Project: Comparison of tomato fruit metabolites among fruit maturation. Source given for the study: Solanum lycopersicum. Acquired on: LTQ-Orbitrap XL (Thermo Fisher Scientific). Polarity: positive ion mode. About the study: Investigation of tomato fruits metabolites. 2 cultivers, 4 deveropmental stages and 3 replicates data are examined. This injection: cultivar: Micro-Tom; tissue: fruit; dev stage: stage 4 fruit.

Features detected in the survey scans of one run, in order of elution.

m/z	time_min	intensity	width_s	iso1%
487.143	20.63	4.6e4	13	-
1270.538	20.65	3.0e5	15	63
644.342	20.65	1.6e5	15	31
189.737	20.65	1.3e5	18	-
1110.560	20.65	1.3e5	22	-
577.609	20.65	1.0e5	14	-
189.731	20.65	9.7e4	25	-
577.622	20.65	9.6e4	8	-
577.575	20.65	9.4e4	6	-
198.877	20.65	9.4e4	20	-
637.311	20.65	9.0e4	22	-
474.182	20.65	8.0e4	15	-
260.222	20.65	7.2e4	7	-
346.954	20.65	5.7e4	22	-
223.060	20.65	5.5e4	26	-
189.782	20.65	3.9e4	20	-
473.754	20.68	3.6e5	24	51
814.496	20.68	2.6e5	18	-
814.505	20.68	2.2e5	7	-
814.413	20.68	2.1e5	15	-
115.039	20.68	2.1e5	28	-
327.419	20.68	2.0e5	10	-
818.470	20.68	1.7e5	20	-
685.769	20.68	1.6e5	24	-
577.648	20.68	1.5e5	4	-
815.430	20.68	1.5e5	14	-
577.547	20.68	1.4e5	11	-
203.615	20.68	1.3e5	21	-
326.011	20.68	1.2e5	8	-
577.588	20.68	1.2e5	17	-
814.380	20.68	1.1e5	7	-
198.879	20.68	1.1e5	14	-
679.287	20.68	1.0e5	11	-
646.827	20.68	1.0e5	21	-
141.513	20.68	1.0e5	11	-
577.536	20.68	9.6e4	13	-
189.725	20.68	9.1e4	24	-
1271.946	20.68	8.8e4	14	-
472.243	20.68	8.7e4	22	-
863.881	20.68	8.3e4	17	-
421.134	20.68	7.9e4	20	-
641.800	20.68	7.6e4	8	-
1271.773	20.68	7.6e4	11	-
189.708	20.68	7.3e4	22	-
289.092	20.68	7.2e4	42	-
189.720	20.68	7.2e4	24	-
680.030	20.68	7.2e4	18	-
189.765	20.68	7.1e4	22	-
939.944	20.68	6.9e4	20	120
189.791	20.68	5.6e4	17	-
500.316	20.68	5.1e4	10	-
189.697	20.68	5.1e4	21	-
260.085	20.68	5.0e4	18	-
189.683	20.68	5.0e4	11	-
189.694	20.68	4.8e4	15	-
659.293	20.68	4.4e4	24	-
432.198	20.68	4.4e4	11	-
458.131	20.68	4.1e4	6	-
189.680	20.68	4.0e4	7	-
814.486	20.70	2.8e5	17	46
241.071	20.70	2.6e5	24	-
577.710	20.70	1.9e5	8	-
408.234	20.70	1.5e5	21	-
317.903	20.70	1.2e5	15	-
1270.852	20.70	1.2e5	13	134
803.727	20.70	1.1e5	11	-
198.881	20.70	1.0e5	20	-
754.425	20.70	1.0e5	7	48
189.742	20.70	9.1e4	24	-
189.728	20.70	9.0e4	24	-
554.766	20.70	8.9e4	10	-
198.890	20.70	8.4e4	11	-
577.731	20.70	8.1e4	14	-
198.117	20.70	7.5e4	15	-
814.546	20.70	7.4e4	20	-
164.063	20.70	7.0e4	20	-
634.395	20.70	7.0e4	11	-
328.008	20.70	6.9e4	13	-
658.336	20.70	6.8e4	18	85
189.762	20.70	6.5e4	26	-
804.061	20.70	6.4e4	13	-
189.703	20.70	6.0e4	21	-
309.988	20.70	5.8e4	18	-
108.502	20.70	5.4e4	15	-
577.927	20.70	4.7e4	11	-
1281.188	20.70	4.3e4	8	-
795.546	20.70	4.2e4	15	-
875.724	20.70	4.2e4	18	-
189.686	20.70	4.2e4	17	-
658.291	20.72	2.8e5	27	40
645.795	20.72	2.4e5	17	-
855.393	20.72	2.3e5	20	-
317.653	20.72	1.8e5	15	-
853.082	20.72	1.6e5	11	-
647.786	20.72	1.4e5	27	-
577.798	20.72	1.3e5	13	-
1270.393	20.72	1.1e5	10	-
1270.808	20.72	1.1e5	11	-
198.119	20.72	7.6e4	17	-
189.753	20.72	7.3e4	25	-
317.778	20.72	6.6e4	14	-
189.711	20.72	6.2e4	24	-
716.833	20.72	5.9e4	13	-
198.903	20.72	5.7e4	14	-
189.771	20.72	5.7e4	24	-
959.698	20.72	5.1e4	17	-
1111.563	20.72	5.1e4	15	-
860.056	20.72	5.0e4	22	-
198.874	20.72	4.6e4	17	-
189.796	20.72	4.0e4	13	-
646.798	20.75	3.6e5	25	63
1270.556	20.75	3.3e5	14	-
677.783	20.75	3.2e5	22	-
1270.666	20.75	2.8e5	14	87
946.501	20.75	2.5e5	17	51
654.784	20.75	2.3e5	22	58
856.062	20.75	2.2e5	22	-
645.544	20.75	2.0e5	20	48
189.740	20.75	1.7e5	14	-
577.858	20.75	1.6e5	7	-
577.393	20.75	1.6e5	13	79
701.828	20.75	1.6e5	13	49
645.295	20.75	1.5e5	17	-
189.734	20.75	1.3e5	17	-
574.374	20.75	1.3e5	14	46
577.784	20.75	1.0e5	10	-
1270.934	20.75	9.3e4	15	168
198.883	20.75	9.2e4	18	-
189.748	20.75	9.2e4	22	-
189.745	20.75	9.1e4	22	-
1270.421	20.75	9.0e4	11	117
198.893	20.75	8.4e4	17	-
189.723	20.75	8.4e4	22	-
189.717	20.75	8.1e4	24	-
189.756	20.75	8.0e4	22	-
793.389	20.75	8.0e4	14	133
189.768	20.75	7.5e4	20	-
198.114	20.75	7.2e4	18	-
577.846	20.75	7.1e4	11	-
189.751	20.75	7.1e4	15	-
456.950	20.75	7.0e4	13	-
577.872	20.75	7.0e4	7	-
189.774	20.75	6.8e4	22	-
189.760	20.75	6.8e4	22	-
189.714	20.75	6.7e4	24	-
1271.426	20.75	6.6e4	11	-
189.776	20.75	6.4e4	17	-
189.705	20.75	6.4e4	24	-
1272.282	20.75	6.4e4	11	-
864.383	20.75	6.3e4	17	-
1043.537	20.75	5.4e4	17	-
189.779	20.75	5.1e4	21	-
189.793	20.75	4.8e4	10	-
504.179	20.75	4.8e4	14	-
189.785	20.75	4.8e4	18	-
189.691	20.75	4.7e4	17	-
189.700	20.75	4.6e4	27	-
198.123	20.75	4.5e4	11	-
189.788	20.75	4.1e4	18	-
198.110	20.75	4.1e4	14	-
868.730	20.77	2.8e5	15	-
865.044	20.77	2.7e5	21	-
1279.121	20.77	2.5e5	18	-
869.399	20.77	2.5e5	21	-
327.424	20.77	1.9e5	7	-
1270.516	20.77	1.6e5	14	76
577.816	20.77	1.3e5	10	-
525.286	20.77	1.1e5	11	-
414.337	20.77	1.1e5	10	-
577.832	20.77	1.0e5	13	-
669.794	20.77	9.5e4	28	113
577.695	20.77	9.3e4	15	-
1271.708	20.77	7.2e4	13	-
815.416	20.77	6.4e4	13	-
198.900	20.77	6.2e4	13	-
133.050	20.77	6.0e4	25	-
1270.774	20.77	5.8e4	8	-
668.294	20.77	4.3e4	20	-
855.727	20.79	3.0e5	18	-
1270.688	20.79	2.4e5	6	76
644.352	20.79	1.6e5	18	68
1271.037	20.79	1.4e5	14	-
1271.193	20.79	1.3e5	6	143
815.501	20.79	1.2e5	7	-
644.286	20.79	9.9e4	18	58
593.388	20.79	9.5e4	8	-
686.770	20.79	8.2e4	22	-
657.328	20.79	7.0e4	22	-
1277.594	20.79	6.6e4	6	-
295.111	20.79	6.3e4	11	-
203.866	20.79	5.1e4	21	-
407.733	20.82	2.7e5	21	-
678.285	20.82	2.6e5	22	51
1034.553	20.82	1.6e5	14	41
1160.578	20.82	1.1e5	10	108
442.848	20.82	1.1e5	29	-
814.381	20.82	8.7e4	8	-
457.131	20.82	8.6e4	20	-
355.160	20.82	8.0e4	25	-
814.366	20.82	7.2e4	11	-
